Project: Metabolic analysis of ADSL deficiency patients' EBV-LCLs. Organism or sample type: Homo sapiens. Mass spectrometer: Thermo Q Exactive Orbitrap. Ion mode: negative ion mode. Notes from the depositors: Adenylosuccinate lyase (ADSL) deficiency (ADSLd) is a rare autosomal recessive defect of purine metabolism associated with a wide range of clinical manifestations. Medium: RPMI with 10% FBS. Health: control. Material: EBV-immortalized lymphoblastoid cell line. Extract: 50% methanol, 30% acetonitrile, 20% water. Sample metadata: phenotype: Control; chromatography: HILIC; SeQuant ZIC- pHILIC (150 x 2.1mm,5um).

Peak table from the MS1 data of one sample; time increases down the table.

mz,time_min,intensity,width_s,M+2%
604.071,13.63,2.0e5,10,-
173.045,13.63,9.6e4,107,-
191.046,13.63,8.4e4,8,-
219.209,13.63,6.8e4,15,-
294.868,13.63,6.0e4,45,-
115.040,13.65,4.4e5,18,-
175.025,13.65,2.6e5,17,-
140.072,13.65,1.3e5,74,-
239.060,13.65,1.1e5,316,-
144.975,13.67,5.8e5,9,-
80.917,13.67,3.2e5,13,-
205.035,13.67,3.0e5,11,-
175.061,13.67,2.2e5,87,-
188.093,13.67,7.1e4,236,-
209.082,13.67,5.0e4,10,-
442.018,13.69,3.5e5,20,-
85.030,13.69,2.8e5,8,-
87.009,13.72,3.1e5,18,-
191.013,13.72,8.5e4,22,-
80.012,13.74,3.5e5,33,-
122.994,13.74,7.3e4,22,-
185.046,13.74,5.0e4,15,-
504.929,13.76,2.2e5,22,-
251.962,13.76,1.7e5,19,-
187.061,13.78,7.8e4,120,-
201.077,13.78,6.9e4,123,-
166.023,13.78,6.7e4,65,-
350.861,13.78,5.2e4,8,-
443.021,13.78,5.1e4,19,-
118.952,13.80,2.6e5,11,-
125.900,13.80,1.7e5,18,-
504.945,13.80,9.2e4,23,-
219.186,13.80,8.7e4,31,-
177.040,13.80,6.5e4,64,-
602.921,13.80,5.4e4,11,-
144.975,13.82,5.9e5,10,-
505.933,13.82,6.6e4,17,-
85.030,13.84,2.8e5,8,-
96.978,13.86,1.7e5,8,-
230.530,13.86,8.1e4,8,-
194.082,13.86,8.0e4,287,-
105.936,13.89,4.5e5,10,-
152.072,13.89,6.0e4,277,-
98.025,13.91,4.3e5,18,-
173.082,13.91,9.6e4,280,-
422.088,13.91,8.6e4,9,-
134.047,13.93,5.3e5,235,-
80.917,13.93,3.5e5,18,-
94.993,13.95,1.9e5,26,-
248.023,13.95,7.0e4,14,-
144.975,13.97,6.2e5,8,-
125.900,13.99,1.1e5,22,-
98.025,14.01,4.0e5,54,-
235.954,14.01,2.0e5,142,-
144.975,14.04,6.0e5,9,-
238.128,14.04,1.7e5,293,-
313.931,14.04,9.2e4,51,-
114.056,14.06,5.3e5,8,-
115.040,14.06,4.2e5,242,-
80.012,14.06,3.5e5,10,-
117.929,14.06,2.8e5,24,-
142.051,14.06,2.2e5,87,-
105.936,14.08,4.8e5,6,-
85.030,14.08,2.7e5,13,-
120.046,14.08,6.0e4,50,-
140.919,14.10,2.2e5,270,-
300.885,14.10,1.3e5,100,-
78.919,14.12,3.1e5,56,-
123.057,14.12,7.4e4,139,-
579.028,14.14,2.9e5,9,-
142.917,14.14,2.4e5,277,-
170.082,14.16,6.8e4,287,-
144.975,14.19,6.1e5,6,-
80.012,14.19,3.3e5,5,-
73.030,14.21,3.6e5,8,-
101.024,14.23,3.9e5,42,-
128.035,14.23,3.6e5,205,-
80.965,14.23,2.5e5,104,-
481.978,14.27,1.8e5,32,-
199.098,14.27,5.7e4,65,-
144.975,14.29,6.4e5,22,-
114.056,14.29,4.5e5,13,-
115.004,14.29,1.1e5,64,-
78.959,14.31,4.3e5,5,-
76.970,14.34,2.2e5,28,-
110.025,14.34,1.0e5,322,-
219.187,14.34,9.8e4,36,-
366.857,14.34,7.1e4,83,-
219.167,14.38,7.9e4,15,-
183.077,14.38,5.7e4,22,-
164.035,14.40,1.6e5,263,-
73.030,14.42,3.7e5,9,-
80.917,14.42,3.6e5,23,-
111.020,14.42,2.4e5,106,-
227.093,14.42,5.5e4,76,-
129.092,14.44,5.4e5,275,-
103.999,14.44,3.0e5,96,-
131.083,14.44,1.2e5,17,-
125.900,14.44,1.2e5,35,-
114.056,14.51,4.3e5,36,-
338.989,14.51,9.1e4,128,-
94.993,14.53,2.6e5,39,-
122.994,14.53,7.1e4,46,-
149.061,14.53,6.2e4,54,-
219.164,14.55,9.0e4,32,-
224.916,14.57,3.0e5,190,-
258.892,14.59,1.0e5,195,-
105.936,14.61,4.7e5,36,-
114.934,14.66,4.4e5,5,-
80.012,14.66,4.0e5,139,-
85.030,14.66,3.1e5,41,-
118.927,14.66,2.8e5,5,-
99.926,14.66,1.8e5,8,-
187.098,14.66,7.5e4,225,-
215.093,14.66,5.8e4,73,-
197.903,14.66,5.5e4,8,-
277.145,14.66,5.2e4,19,-
219.208,14.68,5.8e4,24,-
96.977,14.70,2.5e5,106,-
125.900,14.70,1.1e5,19,-
330.881,14.74,1.1e5,125,-
209.009,14.74,6.4e4,10,-
134.895,14.79,6.4e5,5,-
192.911,14.79,5.1e5,5,-
196.903,14.79,3.6e5,15,-
114.934,14.79,3.4e5,5,-
118.927,14.79,2.6e5,5,-
273.883,14.79,1.6e5,37,-
274.881,14.79,8.5e4,14,-
73.030,14.81,3.8e5,19,-
302.052,14.83,1.1e5,9,-
144.975,14.85,6.4e5,9,-
320.063,14.85,6.2e5,9,-
126.905,14.87,1.8e5,196,-
95.980,14.89,3.9e5,255,-
80.917,14.89,3.2e5,27,-
521.984,14.91,1.1e5,47,-
170.102,14.91,6.1e4,33,-
219.167,14.91,5.3e4,11,-
98.025,14.93,4.2e5,43,-
78.959,14.93,3.2e5,20,-
350.861,14.93,5.9e4,14,-
87.009,14.96,3.3e5,117,-
219.186,14.96,8.9e4,9,-
196.910,14.96,8.1e4,19,-
118.918,14.96,7.2e4,8,-
78.919,14.98,3.2e5,63,-
125.900,14.98,1.2e5,17,-
94.993,15.02,3.2e5,25,-
76.970,15.02,2.3e5,45,-
153.092,15.02,5.8e4,263,-
125.900,15.06,1.1e5,6,-
94.978,15.10,5.0e4,92,-
144.975,15.12,6.7e5,22,-
105.936,15.12,5.1e5,15,-
73.030,15.15,3.9e5,19,-
125.900,15.17,1.2e5,9,-
114.056,15.19,4.1e5,25,-
118.918,15.21,6.0e4,15,-
219.186,15.27,7.9e4,18,-
73.030,15.30,3.7e5,15,-
105.936,15.34,4.5e5,9,-
94.993,15.36,3.5e5,22,-
145.098,15.38,2.5e5,14,-
80.917,15.40,3.0e5,9,-
125.900,15.40,1.1e5,15,-
109.041,15.44,5.3e4,60,-
73.030,15.49,3.6e5,5,-
103.015,15.49,5.7e4,245,-
280.874,15.51,8.7e4,95,-
76.970,15.53,2.0e5,8,-
219.186,15.53,8.9e4,10,-
80.917,15.59,3.0e5,37,-
78.919,15.61,2.6e5,18,-
346.845,15.61,8.3e4,176,-
219.144,15.61,5.6e4,19,-
76.970,15.64,2.1e5,8,-
96.978,15.64,2.0e5,9,-
219.185,15.64,9.0e4,13,-
96.985,15.64,6.9e4,275,-
118.918,15.64,6.2e4,8,-
232.925,15.66,1.4e5,163,-
125.900,15.66,1.2e5,20,-
144.975,15.70,7.0e5,25,-
105.936,15.70,4.8e5,14,-
98.025,15.70,3.9e5,10,-
123.946,15.70,1.8e5,5,-
73.030,15.72,3.7e5,23,-
154.947,15.72,2.1e5,188,-
239.140,15.74,4.1e5,296,-
85.030,15.74,2.8e5,123,-
174.955,15.74,1.1e5,194,-
195.086,15.76,3.0e5,14,-
173.957,15.76,1.7e5,203,-
301.051,15.76,9.6e4,11,-
235.079,15.76,9.2e4,14,-
219.186,15.76,7.9e4,14,-
174.102,15.76,6.0e4,15,-
131.083,15.78,3.5e5,15,-
229.062,15.78,5.2e4,10,-
